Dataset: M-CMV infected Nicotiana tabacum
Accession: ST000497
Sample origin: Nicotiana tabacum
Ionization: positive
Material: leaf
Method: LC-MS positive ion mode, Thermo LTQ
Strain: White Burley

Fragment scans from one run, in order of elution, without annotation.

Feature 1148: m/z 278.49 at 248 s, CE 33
90.92	150
104.94	136
116.87	145
148.97	216
154.96	103
179.18	21
191.04	99
204.90	257
233.14	1000
234.09	169

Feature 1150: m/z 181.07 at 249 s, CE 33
131.96	68
133.00	675
134.04	1000
134.97	225
148.08	20
148.97	49
160.88	26
162.03	60
162.97	578
164.04	24

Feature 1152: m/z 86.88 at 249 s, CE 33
56.90	1
57.94	1
59.00	1
68.96	8
70.00	2
86.83	1000

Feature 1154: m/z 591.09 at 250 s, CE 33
233.16	31
278.20	1000

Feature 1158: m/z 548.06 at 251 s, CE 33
385.19	731
386.35	143
387.30	24
414.34	31
466.31	23
500.93	36
503.11	22
503.98	22
516.51	90
525.05	27
528.53	77
529.48	60
530.41	565
531.28	1000
537.65	29

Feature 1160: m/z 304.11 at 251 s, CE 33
198.97	173
234.13	32
285.08	41
286.16	114
286.92	1000

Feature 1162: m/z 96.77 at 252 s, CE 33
95.83	1000
96.94	622

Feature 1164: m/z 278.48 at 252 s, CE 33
90.82	84
105.06	89
117.02	104
148.95	876
155.03	66
191.10	67
204.73	1000
223.09	49
233.15	669
234.23	94
259.25	20

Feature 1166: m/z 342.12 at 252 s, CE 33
325.15	1000

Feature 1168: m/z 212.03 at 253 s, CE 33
195.11	1000

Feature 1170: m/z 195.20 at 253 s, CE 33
133.13	79
134.03	1000
134.95	237

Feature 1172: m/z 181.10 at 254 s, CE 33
132.00	77
133.01	753
133.94	1000
135.02	225
148.96	49
161.15	27
162.16	56
163.04	231
164.10	25

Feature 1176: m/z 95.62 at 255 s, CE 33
94.96	413
96.03	1000

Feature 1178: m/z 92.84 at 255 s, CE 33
60.89	240
73.91	13
75.09	27
92.93	1000

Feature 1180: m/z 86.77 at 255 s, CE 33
58.90	2
69.01	10
69.95	2
86.84	1000

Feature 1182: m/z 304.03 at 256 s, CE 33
199.10	186
285.81	118
286.87	1000

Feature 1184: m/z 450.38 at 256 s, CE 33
433.36	1000

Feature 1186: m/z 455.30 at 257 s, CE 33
199.15	33
227.35	33
239.13	65
257.15	98
309.00	50
311.23	105
327.34	1000
328.45	153
367.33	195
385.20	123
396.85	32
411.35	494
412.45	98
419.00	32
422.33	46
436.58	132
437.45	187
438.42	111

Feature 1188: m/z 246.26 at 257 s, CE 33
87.96	132
101.85	113
105.93	132
202.23	50
228.19	1000
229.18	152

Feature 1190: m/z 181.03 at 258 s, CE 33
132.09	92
133.02	768
133.96	1000
135.12	222
148.96	71
160.98	39
162.20	83
163.09	393
164.14	27

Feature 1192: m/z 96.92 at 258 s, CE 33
95.87	1000
96.81	676

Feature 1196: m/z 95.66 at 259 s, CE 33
94.98	461
95.90	1000

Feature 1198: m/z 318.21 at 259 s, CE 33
121.08	24
144.96	120
167.05	68
184.96	688
229.26	36
247.21	603
257.54	23
265.13	843
271.22	25
282.90	1000
285.04	32
286.01	24
287.07	30
289.32	55
290.08	25
299.29	106
300.33	117
301.18	80

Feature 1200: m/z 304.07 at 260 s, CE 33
199.11	218
260.18	34
271.19	26
285.36	81
286.23	183
286.94	1000

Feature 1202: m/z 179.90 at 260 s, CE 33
131.99	343
133.05	1000
133.98	405
135.05	23
145.06	21
146.90	59
147.99	67
151.11	80
152.12	33
160.51	38
161.13	123
162.00	151
163.04	994

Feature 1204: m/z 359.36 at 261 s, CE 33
312.26	100
313.25	1000
314.24	150
316.27	49
317.25	253
318.31	38

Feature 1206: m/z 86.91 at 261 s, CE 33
57.94	1
59.00	3
69.01	11
86.83	1000

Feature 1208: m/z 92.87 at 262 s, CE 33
60.88	357
74.95	12
80.46	15
92.86	1000

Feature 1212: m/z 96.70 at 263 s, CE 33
95.81	1000
96.89	592

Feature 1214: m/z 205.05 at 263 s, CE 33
148.95	53
169.12	129
170.05	240
172.91	31
186.06	585
186.99	1000
187.95	67

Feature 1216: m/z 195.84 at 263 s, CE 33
133.94	54
135.03	33
163.10	330
163.93	1000
167.02	22
168.04	52
177.00	71
177.99	93
179.12	33
181.77	54

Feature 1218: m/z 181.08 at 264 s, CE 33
94.92	43
107.03	53
121.04	46
123.04	34
132.06	86
133.03	706
133.99	1000
134.99	534
139.12	50
145.15	56
149.00	59
153.06	26
160.91	24
161.93	53
162.90	645
164.08	40

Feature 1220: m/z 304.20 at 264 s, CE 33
199.14	176
285.23	45
286.05	83
286.83	1000

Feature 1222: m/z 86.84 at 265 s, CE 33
68.95	14
86.85	1000

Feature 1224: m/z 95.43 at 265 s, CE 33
94.86	441
95.88	1000

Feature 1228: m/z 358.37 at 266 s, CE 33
222.17	47
237.22	306
238.23	57
251.21	154
252.31	30
270.07	21
313.26	49
314.30	62
315.39	43
339.24	33
340.51	34
341.71	126
342.35	1000
343.33	870
344.31	136
358.45	38

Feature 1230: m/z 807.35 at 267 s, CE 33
522.40	32
613.39	371
645.44	475
652.40	53
684.37	114
775.43	1000

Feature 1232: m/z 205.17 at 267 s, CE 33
149.08	69
169.30	124
169.98	235
172.91	21
185.99	499
187.04	1000
187.97	86

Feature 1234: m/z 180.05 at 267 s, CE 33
131.99	302
133.06	985
134.06	742
135.01	97
146.80	29
147.87	62
151.01	69
152.06	29
160.97	92
162.10	148
163.01	1000
180.24	25

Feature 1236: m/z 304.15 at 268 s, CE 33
110.99	20
199.16	181
285.15	68
286.02	102
286.84	1000

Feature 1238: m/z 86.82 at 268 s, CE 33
58.01	1
58.98	3
68.93	16
86.85	1000

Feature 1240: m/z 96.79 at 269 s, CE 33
95.91	1000
96.93	518

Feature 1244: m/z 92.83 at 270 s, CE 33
60.81	221
74.03	19
92.98	1000

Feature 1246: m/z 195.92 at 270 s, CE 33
134.10	36
135.01	22
163.16	351
163.89	1000
177.06	85
178.01	100
179.03	42
181.23	22
181.96	50

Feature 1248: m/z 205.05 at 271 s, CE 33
148.99	57
169.09	103
170.09	305
173.01	31
185.95	655
187.01	1000
187.85	73

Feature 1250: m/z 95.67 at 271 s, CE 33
67.00	3
95.80	1000

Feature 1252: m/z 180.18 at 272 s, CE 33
131.92	150
132.91	888
133.99	1000
134.95	187
147.95	37
151.03	27
160.93	73
162.16	116
163.09	587
180.03	20

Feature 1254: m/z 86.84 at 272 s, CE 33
68.83	13
86.79	1000

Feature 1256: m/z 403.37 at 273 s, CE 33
189.99	175
191.12	23
208.18	49
216.11	80
233.04	29
234.09	655
235.20	80
313.24	168
314.13	40
339.12	35
356.48	74
357.27	621
358.34	142
359.32	251
360.32	39
384.17	104
385.17	1000
386.30	205

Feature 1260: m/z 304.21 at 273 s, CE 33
198.94	173
285.18	43
286.24	182
286.96	1000

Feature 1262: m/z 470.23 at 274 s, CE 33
453.28	1000

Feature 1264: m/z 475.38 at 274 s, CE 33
207.45	135
326.39	111
347.24	808
361.93	166
376.51	195
377.40	197
384.24	230
387.71	150
401.51	95
415.46	100
428.17	158
430.61	208
431.39	481
432.32	219
442.21	266
456.38	546
457.25	1000
458.50	249

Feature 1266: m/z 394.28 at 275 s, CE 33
191.15	102
209.05	818
377.10	1000

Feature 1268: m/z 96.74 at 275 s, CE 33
68.99	8
96.82	1000

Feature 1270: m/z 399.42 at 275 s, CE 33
198.29	437
272.47	177
293.28	301
309.34	354
311.26	276
331.15	182
339.34	606
353.24	197
355.17	412
356.21	244
363.33	208
364.19	240
366.17	492
367.07	310
380.52	731
381.50	1000
382.50	310
385.15	234

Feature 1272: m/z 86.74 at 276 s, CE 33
56.89	3
59.02	1
69.06	15
86.86	1000

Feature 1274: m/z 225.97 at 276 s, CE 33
208.98	1000

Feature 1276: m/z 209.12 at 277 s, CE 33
133.01	312
133.98	1000
134.98	311
135.98	23

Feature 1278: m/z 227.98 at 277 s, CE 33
210.07	1000

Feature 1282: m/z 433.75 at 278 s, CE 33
225.01	158
313.38	107
323.21	65
335.47	65
378.35	62
379.30	85
380.24	96
387.24	167
388.27	73
389.27	137
397.37	1000
398.58	122
400.50	65
401.39	148
414.26	107
415.34	976
416.42	334
417.22	67
